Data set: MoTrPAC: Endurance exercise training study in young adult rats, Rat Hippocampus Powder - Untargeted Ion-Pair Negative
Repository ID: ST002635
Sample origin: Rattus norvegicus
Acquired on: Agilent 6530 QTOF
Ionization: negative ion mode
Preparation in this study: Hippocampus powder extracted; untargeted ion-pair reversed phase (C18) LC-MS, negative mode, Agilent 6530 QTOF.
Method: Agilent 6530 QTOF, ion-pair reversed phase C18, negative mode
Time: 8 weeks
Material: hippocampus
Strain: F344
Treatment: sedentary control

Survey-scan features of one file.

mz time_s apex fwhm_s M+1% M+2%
1010.012 862 2.0e3 27 - -
1100.025 862 2.0e3 27 - -
1067.013 862 2.0e3 7 - -
1048.021 862 1.9e3 13 - -
1014.003 862 1.9e3 14 78 93
1077.016 862 1.9e3 12 - -
1074.022 862 1.9e3 17 - -
1061.014 862 1.9e3 21 - -
1054.019 862 1.9e3 24 - -
1115.014 862 1.8e3 5 - -
859.976 862 1.7e3 4 - -
978.010 862 1.7e3 14 - -
1000.007 862 1.6e3 18 95 -
808.996 862 1.5e3 14 - -
968.018 862 1.4e3 21 - -
505.381 862 1.4e3 4 - -
840.199 862 1.3e3 4 - -
632.260 862 1.3e3 12 - -
389.295 863 4.7e3 19 - -
1124.011 863 2.2e3 28 - -
1142.016 863 2.2e3 30 110 -
1184.029 863 2.1e3 12 - -
1180.037 863 1.9e3 4 - -
1100.011 863 1.9e3 19 - -
1006.019 863 1.8e3 8 - -
1004.004 863 1.8e3 29 73 -
1028.989 863 1.7e3 10 - -
1071.004 863 1.6e3 20 - -
551.306 863 1.6e3 9 44 -
958.001 863 1.5e3 32 79 -
992.986 863 1.4e3 21 - -
925.999 863 1.3e3 15 - -
1033.002 863 1.3e3 21 - -
914.001 863 1.2e3 20 - -
1029.913 863 1.2e3 4 - -
1144.025 864 2.4e3 33 - -
1152.015 864 2.3e3 22 - -
1068.020 864 2.2e3 16 - -
1052.012 864 2.1e3 30 - -
995.998 864 2.0e3 15 - -
1090.016 864 2.0e3 33 91 104
1119.012 864 1.9e3 17 - -
1036.017 864 1.8e3 28 - -
962.011 864 1.7e3 20 84 -
513.979 864 1.5e3 28 - -
1104.999 864 1.5e3 14 - -
389.989 864 1.4e3 17 - -
1029.008 864 1.4e3 16 - -
950.997 864 1.3e3 25 - -
1127.126 864 1.3e3 8 - -
970.993 864 1.3e3 16 - -
932.003 864 1.2e3 14 65 -
1061.922 865 3.5e3 7 - -
1146.900 865 2.9e3 10 37 -
1102.014 865 2.8e3 16 - -
1162.021 865 2.8e3 33 - -
1148.020 865 2.4e3 33 - -
1056.015 865 2.2e3 29 - -
1121.010 865 2.2e3 24 - -
1084.022 865 2.1e3 19 - -
787.227 865 2.1e3 7 49 -
1094.020 865 2.0e3 35 - -
1160.025 865 2.0e3 33 - -
1026.003 865 1.9e3 16 - -
1088.021 865 1.9e3 25 - -
702.253 865 1.8e3 7 - -
464.120 865 1.5e3 7 - -
574.287 865 1.4e3 18 - -
461.146 865 1.3e3 10 - -
948.005 865 1.3e3 29 - -
998.998 865 1.2e3 5 - -
1040.004 866 2.4e3 23 - -
1158.021 866 2.1e3 20 - -
1114.015 866 1.9e3 23 - -
1002.002 866 1.8e3 17 - -
1042.149 866 1.7e3 6 50 -
955.994 866 1.5e3 15 - -
977.984 866 1.4e3 8 92 -
942.002 866 1.4e3 14 - -
806.995 867 5.1e3 10 33 -
484.259 867 4.7e3 22 - -
379.145 867 4.5e3 9 - -
891.974 867 4.3e3 12 - -
494.309 867 2.8e3 5 - -
1064.010 867 2.4e3 27 - -
1130.013 867 2.2e3 28 - -
1170.030 867 2.2e3 33 - -
988.004 867 2.1e3 31 - -
857.988 867 1.8e3 5 - -
1102.997 867 1.7e3 13 - -
954.008 867 1.7e3 13 - -
970.002 867 1.6e3 12 - -
945.999 867 1.4e3 18 - -
643.269 867 1.4e3 4 - -
554.283 867 1.4e3 19 51 -
893.995 867 1.2e3 10 - -
572.299 868 4.3e3 20 - -
976.961 868 3.6e3 11 - -
475.306 868 3.5e3 7 - -
1180.022 868 2.6e3 20 - -
412.306 868 2.4e3 6 - -
1130.030 868 2.2e3 8 - -
1048.009 868 2.1e3 15 - -
1044.017 868 2.0e3 31 - -
1058.009 868 1.9e3 33 - -
1106.015 868 1.9e3 19 - -
1018.010 868 1.9e3 25 - -
1149.009 868 1.7e3 10 - -
931.995 868 1.6e3 7 51 101
998.005 868 1.5e3 12 - -
966.014 868 1.5e3 11 - -
413.314 868 1.3e3 7 - -
513.297 868 1.3e3 11 - -
1031.015 868 1.2e3 11 - -
503.369 869 4.7e3 6 - -
983.980 869 4.3e3 10 - -
544.267 869 4.2e3 29 - -
872.003 869 2.6e3 5 47 35
1012.004 869 2.2e3 14 - -
1134.020 869 2.0e3 37 - -
1067.014 869 1.6e3 7 - -
512.294 869 1.4e3 16 - -
974.000 869 1.4e3 21 - -
938.004 869 1.4e3 21 - -
1055.017 869 1.4e3 10 - -
926.009 869 1.2e3 7 - -
1150.023 870 2.2e3 32 - -
472.327 870 2.2e3 5 - -
1182.027 870 2.2e3 31 - -
498.287 870 1.9e3 22 - -
1034.004 870 1.9e3 16 67 -
1082.021 870 1.9e3 19 70 -
387.016 870 1.9e3 29 - -
1020.009 870 1.9e3 33 - -
1192.021 870 1.8e3 15 - -
1138.024 870 1.8e3 12 - -
1041.012 870 1.6e3 12 - -
469.013 870 1.5e3 26 - -
944.000 870 1.5e3 28 - -
485.267 870 1.4e3 27 - -
930.004 870 1.3e3 35 - -
656.815 871 5.0e3 12 - -
1166.671 871 4.5e3 7 - -
709.258 871 2.3e3 5 - -
1194.023 871 2.3e3 29 - -
1008.017 871 1.8e3 32 - -
1152.026 871 1.7e3 22 - -
1101.021 871 1.5e3 11 - -
231.940 871 1.4e3 18 - -
911.998 871 1.3e3 10 - -
996.717 872 4.9e3 14 - -
205.155 872 4.6e3 5 - -
571.841 872 4.1e3 17 - -
401.886 872 3.1e3 28 - -
468.274 872 2.8e3 20 - -
388.237 872 2.8e3 6 - -
1026.018 872 1.7e3 5 - -
1162.036 872 1.7e3 17 - -
990.016 872 1.6e3 19 - -
961.997 872 1.4e3 17 - -
491.304 872 1.4e3 7 - -
886.016 873 3.0e3 5 - -
471.992 873 2.4e3 29 - -
1042.014 873 2.2e3 16 - -
1046.003 873 2.0e3 11 - -
1098.013 873 1.8e3 9 - -
1164.011 873 1.8e3 5 - -
1087.003 873 1.8e3 10 - -
141.012 873 1.4e3 29 - -
389.300 874 5.2e3 19 41 -
327.188 874 4.0e3 33 - -
663.296 874 3.0e3 5 - -
489.354 874 2.7e3 14 - -
540.273 874 2.5e3 4 - -
1172.025 874 2.0e3 35 - -
570.316 874 1.8e3 20 - -
553.993 874 1.7e3 17 - -
402.288 874 1.6e3 8 - -
1074.022 874 1.5e3 12 - -
1173.007 874 1.2e3 5 - -
1184.027 875 2.1e3 16 - -
1122.015 875 1.8e3 9 - -
1110.015 875 1.7e3 14 - -
573.361 875 1.5e3 10 - -
1181.028 875 1.5e3 15 - -
988.019 875 1.3e3 13 - -
1143.033 875 1.3e3 13 - -
905.994 876 5.1e3 8 39 28
815.265 876 4.6e3 6 57 29
1075.951 876 3.4e3 6 - -
1160.923 876 2.9e3 9 - -
1040.017 876 2.7e3 9 - -
574.307 876 1.4e3 16 - -
607.365 876 1.2e3 7 - -
563.115 876 1.2e3 6 - -
730.291 877 5.3e3 9 - -
518.259 877 4.2e3 6 - -
990.973 877 3.8e3 10 41 -
900.242 877 3.7e3 7 - -
985.216 877 3.2e3 6 48 -
